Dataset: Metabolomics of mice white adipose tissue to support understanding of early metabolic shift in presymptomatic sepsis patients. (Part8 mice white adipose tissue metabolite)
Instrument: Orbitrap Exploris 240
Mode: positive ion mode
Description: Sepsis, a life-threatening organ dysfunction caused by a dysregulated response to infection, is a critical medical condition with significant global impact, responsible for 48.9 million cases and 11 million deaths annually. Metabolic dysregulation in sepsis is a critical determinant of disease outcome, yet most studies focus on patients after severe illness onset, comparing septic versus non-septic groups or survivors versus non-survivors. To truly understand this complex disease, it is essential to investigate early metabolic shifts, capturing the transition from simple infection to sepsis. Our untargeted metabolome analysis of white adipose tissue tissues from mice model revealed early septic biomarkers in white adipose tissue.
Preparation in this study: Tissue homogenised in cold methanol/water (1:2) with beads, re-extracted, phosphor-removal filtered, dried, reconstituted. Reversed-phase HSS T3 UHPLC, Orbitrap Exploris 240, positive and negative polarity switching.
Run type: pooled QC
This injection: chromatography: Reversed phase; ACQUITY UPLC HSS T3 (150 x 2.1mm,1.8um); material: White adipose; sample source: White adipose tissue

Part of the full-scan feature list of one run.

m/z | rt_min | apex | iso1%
828.707 | 6.68 | 4.6e5 | -
198.160 | 6.68 | 3.7e5 | -
663.369 | 6.68 | 3.1e5 | -
771.069 | 6.68 | 2.9e5 | -
603.334 | 6.68 | 2.3e5 | -
111.080 | 6.68 | 2.3e5 | -
116.986 | 6.68 | 1.9e5 | -
776.409 | 6.69 | 8.4e5 | -
685.907 | 6.69 | 7.4e5 | -
777.077 | 6.69 | 7.1e5 | -
217.154 | 6.69 | 6.4e5 | -
872.783 | 6.69 | 6.2e5 | 94
219.113 | 6.69 | 3.1e5 | -
84.960 | 6.69 | 2.6e5 | -
724.968 | 6.69 | 2.3e5 | -
582.810 | 6.70 | 9.0e5 | -
582.559 | 6.70 | 6.6e5 | -
267.180 | 6.70 | 4.1e5 | -
674.050 | 6.70 | 1.8e5 | -
412.210 | 6.71 | 7.2e5 | -
185.117 | 6.71 | 3.2e5 | -
322.915 | 6.71 | 8.9e4 | -
275.113 | 6.72 | 9.1e5 | -
247.165 | 6.72 | 3.4e5 | -
393.755 | 6.72 | 3.2e5 | -
73.065 | 6.72 | 2.5e5 | -
117.055 | 6.72 | 1.2e5 | -
130.086 | 6.72 | 1.1e5 | -
215.093 | 6.72 | 9.1e4 | -
83.060 | 6.72 | 7.5e4 | -
240.180 | 6.74 | 6.9e5 | -
713.422 | 6.74 | 6.8e5 | 40
186.149 | 6.74 | 6.7e5 | -
648.862 | 6.74 | 4.9e5 | 64
578.339 | 6.74 | 3.9e5 | -
318.181 | 6.74 | 3.6e5 | -
223.154 | 6.74 | 3.1e5 | -
407.265 | 6.74 | 2.6e5 | -
524.830 | 6.74 | 1.7e5 | -
227.022 | 6.74 | 1.5e5 | -
109.065 | 6.74 | 8.2e4 | -
340.260 | 6.75 | 5.7e5 | -
206.154 | 6.75 | 4.7e5 | -
263.142 | 6.75 | 4.6e5 | -
310.150 | 6.75 | 3.5e5 | -
107.085 | 6.75 | 2.7e5 | -
386.135 | 6.75 | 1.5e5 | -
336.192 | 6.75 | 1.4e5 | -
169.122 | 6.75 | 1.3e5 | -
151.112 | 6.75 | 1.2e5 | -
685.792 | 6.75 | 1.1e5 | -
251.139 | 6.76 | 4.7e5 | -
685.885 | 6.76 | 3.9e5 | -
123.117 | 6.76 | 3.6e5 | -
707.912 | 6.76 | 2.9e5 | -
460.275 | 6.76 | 2.3e5 | -
209.115 | 6.76 | 2.0e5 | -
708.204 | 6.76 | 1.9e5 | -
293.123 | 6.76 | 1.9e5 | -
756.663 | 6.76 | 1.5e5 | -
180.102 | 6.76 | 1.4e5 | -
243.170 | 6.76 | 1.4e5 | -
646.365 | 6.76 | 1.3e5 | -
132.102 | 6.76 | 1.1e5 | -
190.086 | 6.76 | 7.4e4 | -
315.105 | 6.77 | 5.6e5 | 11
233.102 | 6.77 | 4.0e5 | -
913.113 | 6.77 | 4.0e5 | -
708.043 | 6.77 | 2.3e5 | -
731.444 | 6.77 | 1.6e5 | -
187.096 | 6.77 | 1.6e5 | -
685.852 | 6.77 | 1.3e5 | -
783.097 | 6.78 | 4.8e5 | -
782.811 | 6.78 | 4.5e5 | -
782.954 | 6.78 | 4.4e5 | -
346.324 | 6.78 | 4.0e5 | 52
606.315 | 6.78 | 3.9e5 | 75
783.241 | 6.78 | 3.1e5 | -
782.668 | 6.78 | 2.9e5 | -
913.446 | 6.78 | 2.9e5 | -
913.278 | 6.78 | 2.8e5 | -
435.272 | 6.78 | 2.5e5 | -
362.208 | 6.78 | 2.2e5 | -
685.727 | 6.78 | 1.8e5 | -
173.080 | 6.78 | 1.4e5 | -
707.977 | 6.78 | 1.3e5 | -
136.021 | 6.78 | 8.5e4 | -
85.065 | 6.78 | 7.9e4 | -
530.330 | 6.79 | 4.7e5 | -
215.125 | 6.79 | 3.5e5 | -
572.815 | 6.79 | 3.5e5 | -
522.304 | 6.79 | 3.5e5 | -
819.748 | 6.79 | 2.7e5 | -
388.254 | 6.79 | 1.1e5 | -
489.766 | 6.80 | 8.6e5 | 53
401.276 | 6.80 | 7.4e5 | -
193.143 | 6.80 | 5.8e5 | -
698.865 | 6.80 | 4.8e5 | -
698.613 | 6.80 | 3.5e5 | 126
423.258 | 6.80 | 2.9e5 | -
764.411 | 6.80 | 2.9e5 | 62
117.091 | 6.80 | 2.4e5 | -
931.150 | 6.80 | 2.2e5 | 159
88.021 | 6.80 | 1.9e5 | -
328.233 | 6.80 | 1.8e5 | -
311.207 | 6.80 | 1.7e5 | -
692.380 | 6.80 | 1.2e5 | -
116.071 | 6.80 | 1.0e5 | -
330.239 | 6.81 | 9.2e5 | -
792.291 | 6.81 | 4.4e5 | -
277.158 | 6.81 | 3.8e5 | -
318.181 | 6.81 | 3.5e5 | -
352.221 | 6.81 | 2.8e5 | -
879.876 | 6.81 | 2.0e5 | 181
188.093 | 6.81 | 1.9e5 | -
167.071 | 6.81 | 1.7e5 | -
199.097 | 6.81 | 1.5e5 | -
127.075 | 6.81 | 1.4e5 | -
239.090 | 6.81 | 1.3e5 | -
72.081 | 6.81 | 1.1e5 | -
213.160 | 6.81 | 9.4e4 | -
394.233 | 6.81 | 9.3e4 | -
225.110 | 6.81 | 8.0e4 | -
792.191 | 6.82 | 6.3e5 | -
792.391 | 6.82 | 4.6e5 | -
880.100 | 6.82 | 4.0e5 | -
792.092 | 6.82 | 3.9e5 | -
143.070 | 6.82 | 3.0e5 | -
304.696 | 6.82 | 2.9e5 | -
791.992 | 6.82 | 2.8e5 | 56
879.989 | 6.82 | 2.7e5 | 84
342.212 | 6.82 | 2.1e5 | -
792.695 | 6.82 | 1.3e5 | -
111.044 | 6.82 | 1.1e5 | -
791.892 | 6.82 | 1.1e5 | -
115.075 | 6.82 | 1.0e5 | -
188.128 | 6.84 | 7.8e5 | -
316.223 | 6.84 | 4.5e5 | -
152.107 | 6.84 | 3.1e5 | -
202.144 | 6.84 | 2.6e5 | -
720.175 | 6.84 | 2.4e5 | -
125.096 | 6.84 | 2.4e5 | -
296.183 | 6.84 | 2.2e5 | -
135.080 | 6.84 | 2.1e5 | -
142.123 | 6.84 | 2.0e5 | -
696.996 | 6.84 | 1.7e5 | -
203.128 | 6.84 | 1.3e5 | -
703.394 | 6.84 | 1.0e5 | -
283.175 | 6.84 | 8.7e4 | -
93.070 | 6.84 | 7.9e4 | -
714.903 | 6.85 | 5.6e5 | 79
153.091 | 6.85 | 3.4e5 | -
232.154 | 6.85 | 3.1e5 | -
604.009 | 6.85 | 3.1e5 | 102
387.260 | 6.85 | 2.9e5 | -
301.152 | 6.85 | 2.7e5 | -
696.596 | 6.85 | 2.4e5 | -
696.796 | 6.85 | 2.4e5 | -
214.144 | 6.85 | 2.3e5 | -
733.711 | 6.85 | 2.1e5 | -
211.133 | 6.85 | 2.0e5 | -
758.916 | 6.85 | 1.8e5 | -
714.723 | 6.85 | 1.8e5 | -
284.207 | 6.85 | 1.8e5 | -
696.395 | 6.85 | 1.5e5 | -
123.080 | 6.85 | 1.5e5 | -
154.123 | 6.85 | 1.3e5 | -
803.590 | 6.85 | 1.2e5 | -
229.143 | 6.85 | 9.6e4 | -
118.979 | 6.85 | 8.5e4 | -
342.239 | 6.86 | 4.0e5 | -
264.873 | 6.86 | 1.2e5 | -
87.044 | 6.86 | 8.2e4 | -
184.133 | 6.86 | 7.4e4 | -
734.074 | 6.87 | 8.2e5 | 121
173.117 | 6.87 | 5.2e5 | -
683.379 | 6.87 | 5.1e5 | 86
187.133 | 6.87 | 1.7e5 | -
372.190 | 6.87 | 1.6e5 | -
780.688 | 6.87 | 1.6e5 | -
137.096 | 6.87 | 1.1e5 | -
652.412 | 6.88 | 7.9e5 | -
109.101 | 6.88 | 4.2e5 | -
773.739 | 6.88 | 3.6e5 | -
786.085 | 6.88 | 2.0e5 | -
287.148 | 6.88 | 1.2e5 | -
227.128 | 6.88 | 1.1e5 | -
364.224 | 6.89 | 4.5e5 | -
571.319 | 6.89 | 2.9e5 | -
785.931 | 6.89 | 2.4e5 | -
373.245 | 6.89 | 1.9e5 | -
372.259 | 6.89 | 1.8e5 | -
245.150 | 6.90 | 6.3e5 | -
761.422 | 6.90 | 5.5e5 | -
140.107 | 6.90 | 4.9e5 | -
95.085 | 6.90 | 4.2e5 | -
241.068 | 6.90 | 3.4e5 | -
671.374 | 6.90 | 1.8e5 | -
357.236 | 6.91 | 6.5e5 | -
309.181 | 6.91 | 6.2e5 | -
